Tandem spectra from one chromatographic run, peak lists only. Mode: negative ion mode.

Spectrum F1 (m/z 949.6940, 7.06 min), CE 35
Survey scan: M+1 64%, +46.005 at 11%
m=96.9594 i=5
m=106.1378 i=4
m=111.1397 i=5
m=115.0757 i=5
m=125.0963 i=27
m=129.0549 i=26
m=130.1655 i=5
m=179.7941 i=9
m=181.1225 i=20
m=187.0962 i=10
m=207.1010 i=13
m=225.1002 i=7
m=225.1119 i=27
m=243.1220 i=19
m=255.2313 i=62
m=281.2470 i=66
m=306.3245 i=7
m=307.8578 i=8
m=317.1576 i=12
m=449.2627 i=9
m=499.3625 i=23
m=525.3785 i=16
m=546.9434 i=9
m=555.3864 i=20
m=562.8400 i=11
m=763.6057 i=38
m=819.6319 i=100
m=949.6863 i=78

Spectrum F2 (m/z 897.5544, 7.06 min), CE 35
m=117.8381 i=62
m=120.9943 i=60
m=132.8535 i=72
m=133.8466 i=69
m=225.1153 i=88
m=325.6948 i=91
m=521.3928 i=88
m=629.3202 i=100
m=835.6334 i=98

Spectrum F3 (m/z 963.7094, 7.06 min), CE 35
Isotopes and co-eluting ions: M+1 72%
m=100.9882 i=30
m=142.9848 i=44
m=152.9859 i=38
m=170.1772 i=44
m=172.9641 i=42
m=209.9505 i=47
m=255.2314 i=100
m=288.9897 i=58
m=295.2269 i=49
m=310.8119 i=43
m=324.2007 i=45
m=343.6794 i=51
m=678.1407 i=49
m=684.2004 i=53
m=807.7020 i=59

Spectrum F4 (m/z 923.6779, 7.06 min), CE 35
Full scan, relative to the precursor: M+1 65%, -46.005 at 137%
m=96.9591 i=65
m=109.0900 i=49
m=123.9308 i=67
m=139.9160 i=62
m=147.1555 i=63
m=161.1624 i=71
m=191.1716 i=74
m=198.7619 i=83
m=506.0823 i=100
m=557.1185 i=97
m=722.9590 i=97
m=852.8460 i=90
m=859.6542 i=95

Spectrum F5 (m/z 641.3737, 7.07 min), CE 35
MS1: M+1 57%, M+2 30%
m=91.9238 i=16
m=118.0406 i=18
m=134.0769 i=16
m=135.0354 i=20
m=165.1245 i=17
m=271.0520 i=16
m=316.9713 i=17
m=464.2732 i=24
m=465.2693 i=47
m=506.3229 i=20
m=507.3150 i=45
m=531.5438 i=18
m=588.7162 i=19
m=597.3688 i=100

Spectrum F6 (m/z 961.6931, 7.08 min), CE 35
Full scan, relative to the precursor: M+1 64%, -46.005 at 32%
m=102.0841 i=43
m=105.0764 i=47
m=108.0774 i=48
m=109.8497 i=46
m=111.1429 i=47
m=162.9520 i=67
m=173.8658 i=65
m=189.2321 i=69
m=211.1654 i=67
m=224.7638 i=75
m=281.2462 i=100
m=332.0436 i=74
m=940.7443 i=87

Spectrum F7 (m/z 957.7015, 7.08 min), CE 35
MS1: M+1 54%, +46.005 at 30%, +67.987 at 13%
m=104.9035 i=18
m=137.1733 i=25
m=140.1535 i=29
m=141.1516 i=26
m=203.1084 i=32
m=205.2122 i=29
m=208.0398 i=32
m=219.1969 i=31
m=255.2317 i=55
m=281.2471 i=33
m=336.0123 i=33
m=486.4768 i=34
m=497.7088 i=38
m=957.6912 i=100

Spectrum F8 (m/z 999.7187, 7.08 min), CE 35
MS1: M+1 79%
m=106.9536 i=11
m=121.1182 i=11
m=144.9446 i=11
m=146.8171 i=15
m=153.8180 i=13
m=208.9883 i=14
m=250.1582 i=15
m=279.0333 i=18
m=281.2467 i=21
m=582.2055 i=18
m=689.2911 i=21
m=794.8187 i=24
m=999.7114 i=100

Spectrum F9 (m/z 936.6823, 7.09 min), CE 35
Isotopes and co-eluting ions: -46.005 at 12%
m=113.9113 i=55
m=137.9162 i=62
m=150.8108 i=60
m=188.1758 i=73
m=292.9372 i=74
m=570.9431 i=98
m=603.6716 i=100

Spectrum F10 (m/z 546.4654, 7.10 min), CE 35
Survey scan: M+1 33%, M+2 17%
m=78.9689 i=28
m=79.9821 i=39
m=377.3178 i=29
m=399.7058 i=34
m=482.2936 i=74
m=500.3080 i=100

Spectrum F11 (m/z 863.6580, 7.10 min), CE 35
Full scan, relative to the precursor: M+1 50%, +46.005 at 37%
m=94.0392 i=1
m=94.9584 i=1
m=95.9615 i=2
m=95.9644 i=3
m=115.0358 i=1
m=116.9417 i=2
m=123.8755 i=3
m=125.0966 i=3
m=127.1133 i=2
m=145.0760 i=2
m=194.2283 i=2
m=199.1329 i=4
m=201.1121 i=7
m=206.9382 i=2
m=225.1122 i=3
m=243.1223 i=3
m=256.1815 i=2
m=281.2469 i=55
m=288.8722 i=2
m=485.8961 i=3
m=520.7560 i=3
m=599.4130 i=5
m=615.9988 i=2
m=629.5053 i=3
m=778.2656 i=3
m=845.6462 i=3
m=863.6580 i=100

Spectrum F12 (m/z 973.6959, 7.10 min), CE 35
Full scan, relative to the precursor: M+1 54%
m=102.0233 i=20
m=127.0393 i=61
m=152.8122 i=34
m=255.2311 i=41
m=281.2475 i=100
m=283.0278 i=35
m=298.9001 i=35
m=394.8882 i=37
m=491.0299 i=35
m=731.1327 i=43
m=795.5617 i=63
m=973.7003 i=68

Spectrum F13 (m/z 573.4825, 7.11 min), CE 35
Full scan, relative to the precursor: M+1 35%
m=74.9072 i=82
m=80.0259 i=81
m=92.8998 i=84
m=109.9905 i=100

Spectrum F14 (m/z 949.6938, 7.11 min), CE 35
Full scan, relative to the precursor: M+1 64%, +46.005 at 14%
m=125.0965 i=21
m=129.0549 i=23
m=149.8674 i=4
m=157.0862 i=5
m=171.1011 i=5
m=181.1223 i=15
m=187.0966 i=15
m=225.1116 i=21
m=235.8542 i=6
m=243.1218 i=16
m=255.2316 i=55
m=261.1325 i=10
m=281.2469 i=53
m=327.0746 i=7
m=385.4024 i=6
m=460.0654 i=6
m=499.3626 i=16
m=525.3790 i=16
m=555.3877 i=11
m=581.4008 i=12
m=646.4409 i=7
m=721.5596 i=8
m=725.6945 i=6
m=763.6061 i=54
m=819.6311 i=100
m=949.6852 i=67

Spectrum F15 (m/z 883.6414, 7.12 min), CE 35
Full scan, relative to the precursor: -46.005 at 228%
m=104.0281 i=20
m=123.8461 i=26
m=144.0299 i=31
m=163.8595 i=28
m=201.1569 i=33
m=216.8051 i=33
m=265.1414 i=35
m=281.2470 i=35
m=308.2097 i=36
m=607.7642 i=36
m=612.2155 i=39
m=705.4929 i=100

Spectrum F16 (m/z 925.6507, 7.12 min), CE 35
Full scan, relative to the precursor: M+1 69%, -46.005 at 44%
m=96.9497 i=43
m=106.9854 i=37
m=121.9715 i=44
m=133.0621 i=47
m=175.1582 i=60
m=214.2540 i=66
m=255.2321 i=100
m=287.7710 i=69
m=642.4388 i=86
m=659.7496 i=85
m=836.5663 i=81
m=908.7430 i=80

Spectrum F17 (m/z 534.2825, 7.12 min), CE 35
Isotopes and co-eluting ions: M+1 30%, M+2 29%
m=75.8731 i=40
m=105.0956 i=40
m=406.8617 i=47
m=431.8008 i=41
m=470.2151 i=53
m=498.3049 i=100

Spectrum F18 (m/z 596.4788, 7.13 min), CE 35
m=124.0466 i=89
m=211.0868 i=100
m=339.2039 i=89
m=360.2266 i=92
m=514.0251 i=98

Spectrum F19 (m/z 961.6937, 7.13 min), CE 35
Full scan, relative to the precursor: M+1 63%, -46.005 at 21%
m=103.9524 i=29
m=108.9562 i=36
m=117.0249 i=40
m=159.8074 i=43
m=196.1199 i=48
m=255.1523 i=49
m=255.2315 i=89
m=281.2469 i=100
m=411.2034 i=78
m=691.0096 i=58
m=725.6935 i=57

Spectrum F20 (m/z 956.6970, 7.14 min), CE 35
m=120.9866 i=10
m=122.1577 i=10
m=128.0136 i=13
m=141.0913 i=16
m=281.2468 i=100
m=324.9160 i=18
m=335.0639 i=17
m=355.8112 i=20
m=389.9300 i=19
m=645.1384 i=19
m=771.0289 i=18
m=889.6209 i=21
m=913.7104 i=95

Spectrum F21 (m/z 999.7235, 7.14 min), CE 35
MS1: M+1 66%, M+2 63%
m=116.1541 i=11
m=135.9080 i=12
m=138.1216 i=14
m=146.8360 i=14
m=194.1384 i=14
m=209.8991 i=17
m=255.2313 i=96
m=279.2324 i=17
m=281.2473 i=30
m=295.2261 i=23
m=499.2592 i=20
m=713.1188 i=18
m=999.7100 i=100

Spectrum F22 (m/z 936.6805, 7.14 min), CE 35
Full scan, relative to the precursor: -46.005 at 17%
m=112.0919 i=53
m=123.9074 i=86
m=161.1738 i=91
m=181.0388 i=72
m=275.0926 i=96
m=293.3344 i=94
m=506.9783 i=91
m=666.0240 i=97
m=678.3585 i=100
m=784.7616 i=99

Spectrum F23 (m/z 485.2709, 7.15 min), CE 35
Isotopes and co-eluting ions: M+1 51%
m=78.8818 i=11
m=100.9330 i=75
m=115.9200 i=37
m=116.9278 i=100
m=153.0218 i=53
m=184.1664 i=11
m=192.1300 i=11
m=192.9402 i=12
m=201.9085 i=12
m=408.7025 i=12
m=464.5273 i=12
m=485.2723 i=99

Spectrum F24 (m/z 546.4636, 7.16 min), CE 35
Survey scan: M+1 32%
m=79.0687 i=16
m=165.8126 i=15
m=348.1061 i=18
m=482.2935 i=34
m=500.3071 i=100

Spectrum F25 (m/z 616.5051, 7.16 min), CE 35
m=84.0738 i=4
m=86.9150 i=3
m=166.8388 i=4
m=204.7722 i=4
m=245.1079 i=3
m=247.8171 i=3
m=261.1492 i=3
m=287.0126 i=4
m=375.2373 i=14
m=393.3171 i=3
m=462.2848 i=14
m=480.2954 i=100
m=552.3374 i=5
m=554.3142 i=7
m=570.3452 i=73
m=571.2246 i=3
m=579.2189 i=4
m=582.0030 i=4

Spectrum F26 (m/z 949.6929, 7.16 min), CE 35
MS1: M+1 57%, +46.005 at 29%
m=106.1254 i=10
m=113.0721 i=10
m=125.0964 i=55
m=129.0549 i=29
m=132.0583 i=11
m=187.0962 i=17
m=198.8168 i=13
m=225.1122 i=29
m=243.1224 i=25
m=255.2314 i=100
m=281.2473 i=72
m=296.8824 i=14
m=327.0742 i=28
m=385.1892 i=20
m=639.3394 i=23
m=665.3580 i=26
m=763.6058 i=48
m=777.8829 i=22
m=808.8043 i=17
m=819.6290 i=78
m=949.6878 i=78

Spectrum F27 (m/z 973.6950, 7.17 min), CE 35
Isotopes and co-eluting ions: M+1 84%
m=127.0395 i=16
m=197.1166 i=16
m=255.7372 i=8
m=281.2468 i=48
m=404.4408 i=10
m=452.4832 i=8
m=495.6010 i=8
m=579.3875 i=10
m=843.6318 i=100
m=929.7018 i=11
m=973.6927 i=24

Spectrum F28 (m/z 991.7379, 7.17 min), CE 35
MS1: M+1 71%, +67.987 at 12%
m=98.0757 i=35
m=109.8442 i=42
m=111.8782 i=44
m=123.9019 i=45
m=147.1519 i=58
m=150.9297 i=70
m=232.0508 i=70
m=243.8110 i=65
m=271.2118 i=71
m=281.2477 i=100
m=398.9708 i=77
m=773.7952 i=70

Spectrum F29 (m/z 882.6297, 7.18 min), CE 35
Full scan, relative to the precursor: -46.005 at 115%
m=98.0358 i=33
m=109.0375 i=25
m=111.9106 i=31
m=122.1658 i=33
m=155.9419 i=38
m=253.2010 i=57
m=296.8019 i=48
m=316.0667 i=47
m=415.7213 i=56
m=527.3053 i=49
m=681.3135 i=57
m=705.4988 i=100

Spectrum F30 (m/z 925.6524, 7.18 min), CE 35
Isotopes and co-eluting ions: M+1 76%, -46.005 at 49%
m=148.9260 i=68
m=221.2322 i=72
m=340.3058 i=87
m=389.1423 i=89
m=531.2729 i=100
m=587.7521 i=87
m=714.6394 i=98

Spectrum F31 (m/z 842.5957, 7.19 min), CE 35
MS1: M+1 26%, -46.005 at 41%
m=126.0288 i=32
m=148.1004 i=38
m=156.0974 i=37
m=167.1285 i=37
m=254.1449 i=48
m=282.0747 i=41
m=309.7188 i=49
m=318.8835 i=46
m=462.1116 i=51
m=706.4933 i=85
m=796.5613 i=100

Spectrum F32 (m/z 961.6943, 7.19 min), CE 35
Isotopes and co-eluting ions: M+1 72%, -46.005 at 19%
m=100.9835 i=22
m=140.8737 i=25
m=141.0596 i=28
m=162.8774 i=31
m=163.0628 i=34
m=171.1109 i=30
m=281.2469 i=100
m=353.0343 i=51
m=413.3304 i=46
m=450.3782 i=43
m=451.1998 i=43
m=623.5092 i=42
m=751.4133 i=51
m=800.1939 i=49
m=815.8929 i=52
m=897.6915 i=45
m=928.1821 i=46

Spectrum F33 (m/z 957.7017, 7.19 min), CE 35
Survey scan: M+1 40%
m=97.8555 i=13
m=99.8595 i=13
m=102.8629 i=13
m=108.9113 i=13
m=170.0426 i=17
m=184.1908 i=19
m=187.8085 i=24
m=205.2336 i=22
m=281.2473 i=96
m=322.6587 i=25
m=401.3832 i=24
m=454.9539 i=24
m=468.4612 i=22
m=474.2901 i=21
m=593.8295 i=22
m=730.8953 i=24
m=771.6387 i=25
m=913.7104 i=100
m=957.6970 i=68

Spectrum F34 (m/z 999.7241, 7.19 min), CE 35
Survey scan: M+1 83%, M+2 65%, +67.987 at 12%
m=128.0337 i=35
m=138.8349 i=40
m=147.1696 i=48
m=190.1461 i=53
m=222.0851 i=52
m=238.2399 i=54
m=255.2321 i=100
m=358.1482 i=54
m=369.2864 i=50
m=410.2683 i=54
m=413.8236 i=50
m=453.1566 i=54
m=624.6176 i=63

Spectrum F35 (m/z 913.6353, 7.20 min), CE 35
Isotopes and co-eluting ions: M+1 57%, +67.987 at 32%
m=112.8959 i=7
m=121.8868 i=7
m=123.9695 i=6
m=125.0965 i=10
m=125.1015 i=6
m=131.9272 i=7
m=163.1240 i=8
m=181.1225 i=27
m=185.0042 i=9
m=198.1925 i=8
m=207.1011 i=10
m=225.1117 i=26
m=281.2473 i=66
m=291.9651 i=10
m=322.0385 i=11
m=581.4025 i=22
m=761.5792 i=13
m=845.6476 i=61
m=867.5959 i=33
m=913.6370 i=100

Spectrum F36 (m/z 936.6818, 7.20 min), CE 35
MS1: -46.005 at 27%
m=134.9778 i=26
m=197.2499 i=39
m=281.2474 i=41
m=355.7552 i=35
m=506.1134 i=42
m=516.5322 i=39
m=521.5410 i=39
m=769.2084 i=45
m=897.3638 i=39
m=936.6908 i=100

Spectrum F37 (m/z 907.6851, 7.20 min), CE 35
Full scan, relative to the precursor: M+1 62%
m=115.0758 i=100
m=138.9625 i=31
m=145.0865 i=38
m=158.9013 i=34
m=165.0972 i=35
m=165.8940 i=30
m=167.1366 i=34
m=179.1958 i=33
m=187.0963 i=36
m=255.2317 i=74
m=281.2464 i=59
m=344.1851 i=40
m=350.4013 i=42
m=397.9448 i=43
m=480.5450 i=48
m=584.4600 i=41
m=735.5718 i=67
m=765.5889 i=86
m=907.6838 i=87

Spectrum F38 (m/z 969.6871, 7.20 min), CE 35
m=117.0617 i=6
m=118.9471 i=6
m=197.1460 i=7
m=211.7904 i=9
m=229.0875 i=9
m=230.9129 i=10
m=243.0940 i=10
m=276.2160 i=10
m=288.2975 i=9
m=318.2049 i=9
m=334.4091 i=10
m=450.9100 i=10
m=722.0640 i=10
m=969.6976 i=100

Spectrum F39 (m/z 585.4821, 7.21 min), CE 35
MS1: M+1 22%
m=120.0938 i=51
m=139.0063 i=100
m=157.0742 i=49
m=177.0262 i=57
m=179.1650 i=44
m=191.8722 i=50
m=223.8188 i=44
m=236.9800 i=49

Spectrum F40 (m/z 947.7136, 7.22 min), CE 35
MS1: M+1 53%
m=115.0757 i=29
m=118.0310 i=18
m=125.0965 i=26
m=129.0549 i=26
m=236.7457 i=31
m=255.2315 i=96
m=280.0332 i=30
m=281.2468 i=100
m=282.8369 i=27
m=415.0563 i=31
m=614.2096 i=31
m=705.3937 i=38
m=777.5863 i=54
m=819.6287 i=88

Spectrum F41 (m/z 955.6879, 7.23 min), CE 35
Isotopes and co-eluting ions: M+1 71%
m=105.0490 i=21
m=138.0112 i=29
m=165.0703 i=34
m=214.2316 i=30
m=215.9648 i=34
m=221.7654 i=35
m=256.8919 i=34
m=295.8241 i=35
m=334.8722 i=35
m=482.8464 i=36
m=887.6154 i=97
m=909.6498 i=100
m=955.6996 i=53

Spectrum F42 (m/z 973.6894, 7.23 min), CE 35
m=103.9131 i=17
m=145.8332 i=28
m=191.1087 i=27
m=234.8170 i=31
m=281.2466 i=100
m=282.9135 i=30
m=414.3387 i=46
m=550.7821 i=35
m=650.9038 i=35
m=702.3893 i=34
m=795.5601 i=68
m=843.6320 i=98
m=896.3058 i=38

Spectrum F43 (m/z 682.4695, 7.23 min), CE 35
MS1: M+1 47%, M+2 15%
m=100.9329 i=84
m=110.0081 i=5
m=115.9199 i=48
m=158.9744 i=100
m=181.8074 i=5
m=315.2419 i=6
m=382.4666 i=7
m=626.7677 i=6

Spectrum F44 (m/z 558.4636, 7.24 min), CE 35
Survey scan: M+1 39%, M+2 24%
m=108.1362 i=38
m=131.8656 i=40
m=299.9687 i=44
m=514.6642 i=50
m=525.2695 i=44
m=558.4637 i=100

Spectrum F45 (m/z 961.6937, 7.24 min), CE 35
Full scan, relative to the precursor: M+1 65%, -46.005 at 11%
m=124.0192 i=39
m=143.0799 i=44
m=145.1822 i=39
m=170.9669 i=39
m=182.1937 i=40
m=185.1955 i=41
m=229.9598 i=51
m=253.2159 i=100
m=255.2314 i=82
m=270.9385 i=52
m=347.7259 i=57
m=364.7721 i=50
m=425.4358 i=53
m=435.7570 i=53
m=470.2555 i=47
m=734.0304 i=62

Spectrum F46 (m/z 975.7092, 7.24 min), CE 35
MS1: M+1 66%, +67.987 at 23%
m=112.9315 i=22
m=123.9794 i=22
m=125.0965 i=38
m=136.0102 i=21
m=141.9409 i=22
m=142.8181 i=24
m=170.0095 i=27
m=170.0175 i=28
m=175.0501 i=32
m=183.8741 i=27
m=198.0685 i=32
m=281.2467 i=100
m=356.6754 i=36
m=411.8329 i=36
m=828.9689 i=32
m=845.6418 i=37
m=975.7042 i=65

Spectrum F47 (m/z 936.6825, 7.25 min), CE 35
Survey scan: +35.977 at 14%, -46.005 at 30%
m=123.9524 i=72
m=290.0025 i=99
m=366.2755 i=97
m=516.2784 i=96
m=584.8544 i=89
m=592.0372 i=87
m=720.8024 i=100
m=832.0393 i=97
m=911.3655 i=97

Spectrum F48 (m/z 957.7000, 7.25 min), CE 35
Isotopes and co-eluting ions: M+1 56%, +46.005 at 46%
m=100.0417 i=33
m=109.9857 i=28
m=128.1319 i=31
m=171.0472 i=42
m=255.2308 i=45
m=281.2477 i=100
m=389.6786 i=52
m=913.7115 i=74
m=957.7065 i=92

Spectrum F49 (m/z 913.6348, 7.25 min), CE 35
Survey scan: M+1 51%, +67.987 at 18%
m=98.9225 i=11
m=103.0469 i=12
m=108.0610 i=11
m=126.0369 i=16
m=168.1283 i=18
m=181.9233 i=18
m=225.1121 i=27
m=243.1233 i=19
m=258.1977 i=21
m=281.2466 i=57
m=301.8239 i=18
m=317.1568 i=25
m=322.9948 i=20
m=429.0291 i=22
m=466.0854 i=21
m=573.5916 i=19
m=581.4027 i=30
m=834.7120 i=21
m=845.6483 i=100
m=867.5995 i=68
m=913.6364 i=97

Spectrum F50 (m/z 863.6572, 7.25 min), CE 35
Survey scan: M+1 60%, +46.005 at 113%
m=122.9267 i=15
m=125.9983 i=18
m=155.0343 i=16
m=166.9614 i=17
m=204.7561 i=19
m=242.8009 i=20
m=255.2317 i=35
m=281.2469 i=44
m=331.7937 i=22
m=357.7697 i=22
m=576.9330 i=23
m=863.6574 i=100

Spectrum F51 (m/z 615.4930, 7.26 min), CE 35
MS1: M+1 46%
m=78.0134 i=85
m=80.0816 i=99
m=194.8272 i=95
m=257.9292 i=89
m=286.9859 i=86
m=306.1020 i=100
m=307.8765 i=89
m=323.8443 i=84

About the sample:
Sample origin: Homo sapiens
Mass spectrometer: Obitrap ID-X Tribrid
Decomposition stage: Fresh
Method: HILIC, negative ESI, metabolomics
Clinical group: deceased body donor
Time: 2-10 days (fresh, pre-placement)
Material: tibial bone
Study: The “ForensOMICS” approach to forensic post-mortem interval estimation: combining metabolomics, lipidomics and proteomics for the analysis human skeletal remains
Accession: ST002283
